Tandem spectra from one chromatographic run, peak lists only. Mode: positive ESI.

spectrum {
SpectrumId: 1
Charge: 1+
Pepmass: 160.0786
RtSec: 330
      m/e Intensity
-------------------
 113.9636      1000
 118.0318       369
  97.9687       243
  75.0260       239
  92.0525       194
  72.9371       141
 141.9586       115
 133.0648       112
  56.9425        76
 136.0423        69
 127.9792        68
}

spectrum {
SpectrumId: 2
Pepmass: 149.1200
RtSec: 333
      m/e Intensity
-------------------
  73.0647      1000
  59.0493       565
 121.0282       322
 132.0034       242
 130.9662       195
  89.9397       137
 104.0085        93
  84.9595        85
 105.0332        83
 113.9403        76
 122.0189        58
 131.0489        53
  65.0387        46
  74.0679        43
 112.9557        43
}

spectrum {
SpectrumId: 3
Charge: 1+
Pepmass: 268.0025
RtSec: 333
      m/e Intensity
-------------------
 195.1014      1000
 177.0909       697
  98.9842       564
 192.9938       471
 236.9843       238
 151.0388       210
 151.0752       203
 208.9891        80
 163.0751        72
 253.0429        63
 149.0238        59
 127.0392        58
 238.2843        55
 136.8947        54
 133.9704        53
 122.0969        53
  56.9851        47
}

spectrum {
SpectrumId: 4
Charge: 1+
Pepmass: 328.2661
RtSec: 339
      m/e Intensity
-------------------
  75.0259      1000
  98.9840       985
 286.2187       168
 117.0727       157
  93.0361       111
 137.0595        66
 304.2296        43
}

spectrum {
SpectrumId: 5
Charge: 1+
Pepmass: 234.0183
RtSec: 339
      m/e Intensity
-------------------
 217.1066      1000
 173.0806       592
 155.0701       357
 111.0438       243
 189.0204       186
 207.0311       105
 100.1118        97
 199.0962        93
 175.9765        70
 113.9632        61
 163.0046        59
 101.0592        58
 189.0905        58
  83.0490        57
 144.9940        55
}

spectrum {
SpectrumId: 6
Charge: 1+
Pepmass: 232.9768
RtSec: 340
      m/e Intensity
-------------------
 217.1069      1000
 173.0805       398
 155.0698       298
 111.0438       193
 203.0701       174
 194.9406       160
 175.9767        79
 145.9660        75
 175.0392        64
 182.9731        58
 174.7980        57
 131.9500        55
 161.0598        51
  99.9606        47
 171.1374        46
}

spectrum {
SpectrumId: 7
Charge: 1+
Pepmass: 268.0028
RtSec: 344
      m/e Intensity
-------------------
 195.1011      1000
 177.0906       661
  98.9838       508
 208.9891       258
 151.0388       225
 163.0757       188
 192.9940       110
  95.0855        51
  77.8959        50
 219.0652        49
  69.0697        41
}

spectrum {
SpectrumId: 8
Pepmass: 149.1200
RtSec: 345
      m/e Intensity
-------------------
  73.0647      1000
  59.0493       538
 121.0283       283
 132.0034       178
 130.9663       113
 105.0333        82
  89.9397        68
 104.0085        64
 131.0491        58
 122.0189        54
  74.0679        44
  93.0331        41
}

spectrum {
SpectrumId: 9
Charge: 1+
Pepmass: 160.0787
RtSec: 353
      m/e Intensity
-------------------
 113.9636      1000
 118.0317       281
  97.9687       264
  75.0260       187
  92.0525       149
  72.9370       139
 141.9584       128
 133.0646        83
  56.9424        79
 127.9791        72
 136.0424        55
}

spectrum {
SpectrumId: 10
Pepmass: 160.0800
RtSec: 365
      m/e Intensity
-------------------
 113.9636      1000
 118.0317       405
  75.0260       241
  97.9687       221
  92.0525       186
  72.9371       150
 141.9586       121
 133.0647       120
  56.9425        69
 136.0422        63
 127.9790        57
  74.0420        51
}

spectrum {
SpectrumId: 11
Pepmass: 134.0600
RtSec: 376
      m/e Intensity
-------------------
  73.0647      1000
 134.0598       289
  89.0595       223
}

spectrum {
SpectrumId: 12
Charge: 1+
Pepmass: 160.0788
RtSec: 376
      m/e Intensity
-------------------
 113.9635      1000
 118.0316       417
  97.9686       269
  75.0260       262
  92.0524       204
  72.9370       141
 141.9584       133
 133.0645       130
  56.9424       101
  74.0419        65
 136.0421        60
 127.9792        58
}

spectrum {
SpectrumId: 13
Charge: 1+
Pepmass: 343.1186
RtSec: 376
      m/e Intensity
-------------------
 163.0389      1000
 163.0751       203
 105.0335       146
  75.0259       123
 263.0706        51
 327.0757        47
 137.0594        45
 101.0232        45
}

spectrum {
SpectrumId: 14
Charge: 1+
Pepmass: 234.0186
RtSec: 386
      m/e Intensity
-------------------
 217.1069      1000
 173.0807       604
 155.0702       376
 189.0204       265
 111.0439       254
 203.0699       123
 163.0054       100
 207.0316        98
 199.0965        95
 100.1117        91
 144.9944        85
 113.9635        79
 194.9411        59
  72.9368        56
  99.9606        56
  83.0491        53
 145.9657        52
 131.9505        47
}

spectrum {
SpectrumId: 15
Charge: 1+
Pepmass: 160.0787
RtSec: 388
      m/e Intensity
-------------------
 113.9635      1000
 118.0317       381
  97.9686       259
  75.0260       233
  92.0524       206
  72.9370       147
 141.9586       110
 133.0646        94
  56.9424        88
 136.0425        69
 127.9791        63
  74.0419        51
}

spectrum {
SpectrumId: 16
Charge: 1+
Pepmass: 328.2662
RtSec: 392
      m/e Intensity
-------------------
  75.0260      1000
  98.9840       875
 165.0543       178
 137.0594       132
 286.2199       121
 117.0727       114
 304.2296        55
  93.0362        47
 213.0901        46
}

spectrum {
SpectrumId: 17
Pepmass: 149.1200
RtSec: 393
      m/e Intensity
-------------------
  73.0647      1000
  59.0493       524
 121.0283       277
 132.0034       187
 130.9663       151
 105.0332        78
  89.9397        74
 104.0084        67
 122.0192        58
 131.0491        58
  74.0681        47
  93.0333        42
 113.9637        40
}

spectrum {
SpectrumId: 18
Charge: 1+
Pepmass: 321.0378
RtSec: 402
      m/e Intensity
-------------------
 213.0055      1000
 223.0015       369
 210.9896       309
 238.9854       278
 256.9955       277
 266.9922       232
 177.0549       232
 255.9979        90
 194.9953        80
 220.9857        75
 237.9882        74
 239.0230        72
 128.1186        65
 221.0101        65
 149.0242        61
 279.0111        61
 219.9934        57
 271.1352        57
 260.9677        57
 182.0572        49
  62.0836        46
}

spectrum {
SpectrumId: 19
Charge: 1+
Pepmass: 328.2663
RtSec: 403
      m/e Intensity
-------------------
  75.0260      1000
  98.9840       676
 181.0494       157
 286.2196       126
 137.0596       122
 117.0730       100
  93.0364        86
 165.0547        78
 304.2293        75
 310.1080        41
}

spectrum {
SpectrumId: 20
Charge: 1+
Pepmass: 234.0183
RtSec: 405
      m/e Intensity
-------------------
 217.1068      1000
 173.0806       543
 155.0702       344
 189.0205       189
 111.0439       185
 203.0703        88
 100.1120        82
 163.0048        77
 199.0959        66
 207.0313        58
}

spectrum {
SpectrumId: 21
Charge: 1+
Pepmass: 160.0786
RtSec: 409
      m/e Intensity
-------------------
 113.9635      1000
 118.0317       580
  75.0260       361
  97.9686       289
  92.0524       277
  72.9370       134
 141.9584       126
 133.0645       117
 136.0423        94
  56.9424        86
 127.9791        70
  74.0419        64
}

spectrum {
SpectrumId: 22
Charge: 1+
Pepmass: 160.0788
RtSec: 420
      m/e Intensity
-------------------
 113.9636      1000
 118.0317       621
  75.0260       383
  92.0525       318
  97.9687       238
  72.9370       143
 141.9584       110
  74.0420       104
 133.0645       102
 136.0425       101
  56.9424        80
 127.9791        53
}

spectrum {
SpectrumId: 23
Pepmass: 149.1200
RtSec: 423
      m/e Intensity
-------------------
  73.0647      1000
  59.0493       545
 121.0283       239
 132.0034       183
 130.9662       123
 105.0329        80
  89.9399        74
 104.0083        66
 131.0489        59
  74.0679        46
  87.0439        45
 122.0188        45
}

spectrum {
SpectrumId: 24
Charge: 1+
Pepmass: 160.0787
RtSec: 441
      m/e Intensity
-------------------
 118.0317      1000
 113.9635       933
  75.0260       700
  92.0524       499
  97.9686       264
 136.0422       189
 133.0645       160
  72.9370       138
  74.0419       130
 141.9581       108
 131.0490        84
  56.9425        78
 127.9791        59
 117.0712        46
  93.0364        44
 103.0541        40
}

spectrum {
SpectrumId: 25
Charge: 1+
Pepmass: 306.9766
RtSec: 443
      m/e Intensity
-------------------
 204.9579      1000
 248.9479       771
 220.9533       612
 139.0389       564
 198.9689       461
 221.9606       378
 123.0440       328
 105.0338       242
 149.0235       239
 221.9841       234
 222.9681       157
 266.9589       145
 235.9769       143
 117.9345       117
 193.9656       111
  55.9346       108
 181.9656       104
 222.9896       100
 149.9760        88
 163.0387        83
 235.9398        80
 252.1301        70
 271.3077        67
 204.7594        64
}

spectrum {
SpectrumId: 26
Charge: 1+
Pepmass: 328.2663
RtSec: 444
      m/e Intensity
-------------------
  75.0260      1000
  98.9841       875
 165.0543       630
 286.2183       171
 117.0729       153
 137.0600       146
 204.9812       104
 166.0581        96
  93.0366        62
 139.0755        57
 257.0818        57
 123.0441        54
  81.0334        54
 304.2302        53
 187.0760        48
}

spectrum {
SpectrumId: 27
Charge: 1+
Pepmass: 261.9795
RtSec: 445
      m/e Intensity
-------------------
 233.0807      1000
 113.9636       325
 196.9739       223
 218.0579       159
  72.9371       136
 219.9906       115
 220.9530       107
 194.9743        94
 221.9856        44
 198.9698        41
 149.0234        40
}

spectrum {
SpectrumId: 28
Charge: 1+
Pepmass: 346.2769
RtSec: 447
      m/e Intensity
-------------------
  75.0260      1000
 286.2192       549
 304.2295       271
 219.9898       246
 165.0545       185
 196.9741       133
 117.0727       129
 149.0233        76
 287.2225        71
  93.0365        69
 137.0597        60
 230.2118        48
 242.2299        46
}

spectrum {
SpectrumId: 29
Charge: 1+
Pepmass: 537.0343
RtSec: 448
      m/e Intensity
-------------------
 222.9914      1000
 204.9805       975
 281.0523       279
 149.0447       195
 299.0618       153
 160.9904        75
 179.0014        72
  73.0465        62
 137.0597        61
 241.0022        61
 282.0523        58
 396.6504        40
}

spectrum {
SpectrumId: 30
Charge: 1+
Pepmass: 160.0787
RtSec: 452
      m/e Intensity
-------------------
 118.0317      1000
 113.9636       686
  75.0260       655
  92.0525       520
 136.0422       189
  97.9687       161
  74.0420       134
 131.0491       131
 133.0647       109
  72.9371       100
 141.9588        76
  93.0367        65
  56.9423        50
 103.0542        49
 117.0719        46
 127.9793        42
 160.0784        41
}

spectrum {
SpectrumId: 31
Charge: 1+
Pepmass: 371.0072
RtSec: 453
      m/e Intensity
-------------------
  73.0467      1000
 285.0092       635
 268.9768       280
 111.0440       233
 101.0597       215
 222.9917       120
 204.9810        67
  83.0488        57
 137.0594        53
 355.0662        53
 129.0545        49
  91.0571        47
 160.9930        40
  75.0257        40
}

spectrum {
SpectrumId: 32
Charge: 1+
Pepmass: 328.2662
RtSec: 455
      m/e Intensity
-------------------
  75.0260      1000
  98.9840       907
 165.0545       596
 137.0598       192
 286.2198       166
 117.0729       160
  93.0364       138
 149.0238       114
 166.0579       107
 133.0282        66
 175.0745        63
 265.0857        54
  99.0442        54
 109.0287        54
  89.0415        53
 204.9810        47
 139.0751        46
 237.0908        44
 257.0803        42
 163.0389        41
}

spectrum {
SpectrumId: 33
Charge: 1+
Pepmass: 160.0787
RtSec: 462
      m/e Intensity
-------------------
 118.0318      1000
 113.9636       739
  75.0260       690
  92.0525       529
  97.9687       195
 136.0423       195
  74.0420       146
 133.0646       123
 141.9586        92
  72.9370        86
 127.9790        61
 119.0853        48
  93.0366        45
 131.0492        45
  56.9424        44
 117.0714        44
}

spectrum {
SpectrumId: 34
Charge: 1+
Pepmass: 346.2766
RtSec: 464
      m/e Intensity
-------------------
 165.0544      1000
  75.0260       566
 286.2192       354
 137.0596       268
 166.0577       225
 304.2294       158
 139.0753        89
 117.0728        83
 183.0650        60
 287.2206        49
 219.9889        48
 137.0238        42
 123.0438        41
}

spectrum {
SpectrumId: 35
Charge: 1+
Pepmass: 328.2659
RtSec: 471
      m/e Intensity
-------------------
  98.9840      1000
  75.0259       980
 165.0545       390
 147.0434       210
 137.0594       209
 151.0387       188
 286.2188       150
 275.0912       147
 257.0807       144
 187.0757       136
 191.0342       130
 117.0728       130
 166.0581       119
 149.0229        72
  93.0362        60
 175.0743        50
 199.0411        43
 229.0856        42
 247.0946        41
 265.0850        41
}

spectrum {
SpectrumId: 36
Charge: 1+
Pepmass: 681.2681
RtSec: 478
      m/e Intensity
-------------------
 137.0596      1000
 201.0912       186
 291.1010       139
 189.0908       122
 309.1106       107
 217.0865        64
 151.0760        62
 325.1421        55
 187.0752        53
 323.1283        47
}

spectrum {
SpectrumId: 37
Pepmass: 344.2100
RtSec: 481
      m/e Intensity
-------------------
 137.0596      1000
 293.1073       803
 138.0629       786
 325.1330       598
 139.0650       462
 188.0786       291
 265.1126       266
 219.0919       251
 281.1069       243
 189.0813       234
 187.0752       232
 313.1336       199
 190.0949       196
 218.0889       195
 294.1107       183
 191.0968       172
 298.1098       157
 292.1048       145
 326.1356       115
 291.1013       112
 264.1103       105
 217.0852        90
 310.1092        75
 263.1040        74
 261.0829        72
 175.0733        72
 233.0874        69
 282.1119        67
}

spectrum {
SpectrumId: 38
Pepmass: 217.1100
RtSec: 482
      m/e Intensity
-------------------
 187.0753      1000
 189.0910       683
 174.0677       141
 188.0787        97
 157.0648        72
 129.0699        62
 190.0943        60
 199.0757        46
 173.0808        42
}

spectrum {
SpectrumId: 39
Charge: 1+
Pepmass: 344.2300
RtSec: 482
      m/e Intensity
-------------------
 137.0595      1000
 138.0629       808
 293.1071       685
 139.0647       445
 325.1329       365
 265.1126       279
 188.0786       264
 219.0919       241
 189.0786       226
 281.1071       223
 187.0753       212
 190.0949       192
 294.1110       183
 298.1104       165
 191.0966       164
 218.0887       145
 291.1007       115
 249.0817       115
 292.1048       106
 313.1331       105
 263.1046        98
 217.0852        96
 264.1099        94
 310.1089        91
 261.0817        88
 233.0864        84
 278.0841        80
 326.1374        70
}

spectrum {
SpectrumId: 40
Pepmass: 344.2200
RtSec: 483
      m/e Intensity
-------------------
 137.0596      1000
 138.0629       782
 293.1074       756
 325.1332       569
 139.0648       443
 188.0786       310
 265.1122       247
 281.1075       243
 219.0916       241
 313.1332       219
 191.0971       207
 187.0752       200
 218.0895       190
 294.1110       183
 189.0812       181
 298.1100       169
 190.0951       164
 291.1005       162
 292.1038       138
 326.1341       120
 217.0854       103
 263.1050       100
 233.0864        94
 261.0824        89
 264.1095        84
 310.1102        79
 189.0927        76
 280.1046        73
}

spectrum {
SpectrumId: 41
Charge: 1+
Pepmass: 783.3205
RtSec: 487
      m/e Intensity
-------------------
 217.0854      1000
 137.0595       821
 167.0699       458
 187.0750       345
 247.0960       267
 353.1371       252
 219.1011       199
 321.1111       182
 341.1371       178
 323.1266       146
 309.1113       142
 293.1164       135
 291.1008       128
 205.0855       111
 215.0696       103
 326.1137       102
 189.0906       101
 175.0750        99
 311.1268        93
 261.0905        92
 173.0595        78
 371.1476        74
 265.1064        65
 277.0854        65
 218.0890        59
 159.0801        59
 289.0853        51
 235.0960        49
}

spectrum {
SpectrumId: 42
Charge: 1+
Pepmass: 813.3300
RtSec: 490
      m/e Intensity
-------------------
 217.0858      1000
 137.0596       729
 167.0702       594
 219.1013       344
 353.1375       332
 247.0963       322
 321.1116       241
 187.0752       201
 309.1117       192
 293.1167       173
 341.1375       163
 205.0858       137
 326.1142       132
 371.1484       117
 215.0700       114
 261.0910       100
 173.0596        87
 159.0803        80
 265.1059        73
 218.0891        72
 277.0854        70
 289.0857        65
 249.0910        50
 281.1166        49
 235.0967        46
 338.1139        46
}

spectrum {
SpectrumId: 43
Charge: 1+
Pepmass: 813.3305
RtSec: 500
      m/e Intensity
-------------------
 217.0855      1000
 137.0595       730
 167.0700       564
 353.1374       330
 219.1011       328
 247.0961       292
 321.1113       230
 309.1116       213
 293.1168       178
 187.0751       174
 341.1375       161
 205.0856       141
 326.1138       120
 371.1484       115
 215.0697        97
 261.0908        84
 159.0800        80
 218.0891        76
 173.0592        75
 265.1067        75
 289.0851        75
 277.0851        70
 249.0905        48
 175.0751        44
 354.1408        43
 235.0962        43
}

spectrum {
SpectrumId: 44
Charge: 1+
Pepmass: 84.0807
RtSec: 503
      m/e Intensity
-------------------
  84.0805      1000
  56.0494       209
}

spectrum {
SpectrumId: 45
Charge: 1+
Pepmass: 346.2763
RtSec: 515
      m/e Intensity
-------------------
  75.0259      1000
 286.2191       566
 137.0595       438
 304.2298       263
 151.0387       243
 117.0728       158
 291.0878       103
 299.0918        89
 165.0545        83
  93.0363        81
 149.0592        80
 282.0829        76
 191.0701        58
 287.2231        55
 242.2296        52
  89.0414        52
}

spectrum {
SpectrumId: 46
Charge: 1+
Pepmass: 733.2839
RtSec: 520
      m/e Intensity
-------------------
 137.0596      1000
 187.0752       258
 175.0752       116
 321.1099       114
 359.1253       104
 131.0489       104
 189.0907        90
 271.0950        86
 309.1115        80
 291.1008        75
 151.0754        74
 322.1189        70
 269.0805        67
 241.0856        64
 272.1003        56
 347.1273        53
 135.0440        51
 138.0629        50
 307.0969        47
 293.1162        47
 151.0390        46
 270.0875        46
 163.0750        45
 335.1268        45
 277.0861        44
 310.1193        43
 495.1809        42
 217.0850        41
}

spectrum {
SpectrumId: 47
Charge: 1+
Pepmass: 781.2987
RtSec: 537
      m/e Intensity
-------------------
 249.1117      1000
 137.0596       218
 324.1345       189
 187.0751       111
 307.0963       106
 201.0907        91
 189.0907        89
 309.1116        88
 219.1011        82
 203.0701        77
 293.0800        73
 323.1268        65
 279.1008        65
 311.1263        62
 250.1153        62
 325.1057        61
 339.1220        57
 233.0799        54
 285.0758        53
 310.1184        53
 217.0859        52
 336.1352        52
 325.1418        51
 188.0825        49
 175.0754        46
 337.1429        46
 284.1035        45
 291.1009        45
}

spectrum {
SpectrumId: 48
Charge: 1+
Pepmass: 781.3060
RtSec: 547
      m/e Intensity
-------------------
 137.0597      1000
 187.0752       768
 324.1344       646
 189.0909       542
 217.0861       448
 175.0753       410
 285.0755       389
 307.0963       293
 293.0812       235
 336.1351       232
 201.0908       201
 202.0983       195
 325.1057       193
 203.0703       186
 323.1279       186
 309.1118       176
 233.0794       174
 188.0826       161
 325.1431       157
 279.1015       153
 245.0811       152
 284.1039       139
 337.1063       139
 311.1282       139
 337.1436       136
 321.1131       133
 277.0856       132
 230.0948       130
}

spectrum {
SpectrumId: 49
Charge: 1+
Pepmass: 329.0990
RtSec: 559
      m/e Intensity
-------------------
 329.0986      1000
  75.0260       440
  98.9841       436
 137.0592       343
 311.1277       248
 279.1007       179
 237.0892       172
  91.0541       154
 175.0753        98
 311.0908        84
 149.0231        57
 243.0262        57
 247.0745        54
 165.0542        48
 265.0854        43
 219.0804        42
 239.1070        42
 161.0592        40
 117.0733        39
 251.1054        38
 207.0808        37
 149.0593        36
 187.0767        35
 299.1275        32
 259.0571        31
 293.1190        30
 151.0389        28
 283.2215        27
}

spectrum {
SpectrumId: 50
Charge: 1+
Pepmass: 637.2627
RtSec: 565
      m/e Intensity
-------------------
 257.0804      1000
 137.0595       765
 219.0285       439
 201.0180       436
 163.0752       415
 203.0337       243
 133.0647       204
 213.0907       169
 258.0839       168
 199.0387        91
 239.0697        71
 151.0752        71
 220.0317        67
 202.0221        65
 229.0858        56
 131.0488        52
 175.0391        51
 330.1014        46
 203.1067        45
 138.0629        42
 211.0751        41
 329.0994        41
}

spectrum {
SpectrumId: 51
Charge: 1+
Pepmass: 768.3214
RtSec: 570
      m/e Intensity
-------------------
 137.0596      1000
 131.0490       695
 163.0751       428
 233.0804       316
 133.0646       136
 187.0752       116
 175.0751        94
 138.0628        82
 165.0542        81
 151.0750        80
 189.0907        74
 103.0539        67
 132.0523        65
 347.1270        65
 151.0387        58
 335.1265        57
 161.0598        53
 234.0834        50
 164.0783        49
 221.0802        49
 297.1126        44
 321.1111        44
 203.1062        43
 285.1113        43
 203.0700        41
 199.0747        40
}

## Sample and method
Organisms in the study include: Bacteria, Fungi
Acquired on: Q Exactive Plus
Preparation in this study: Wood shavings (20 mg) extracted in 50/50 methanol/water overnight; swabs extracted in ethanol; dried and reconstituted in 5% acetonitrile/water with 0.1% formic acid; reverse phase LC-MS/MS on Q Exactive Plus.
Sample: method: reverse phase LC-MS/MS, Q Exactive Plus; extract: 50% methanol soak; material: wood shavings extract
Study: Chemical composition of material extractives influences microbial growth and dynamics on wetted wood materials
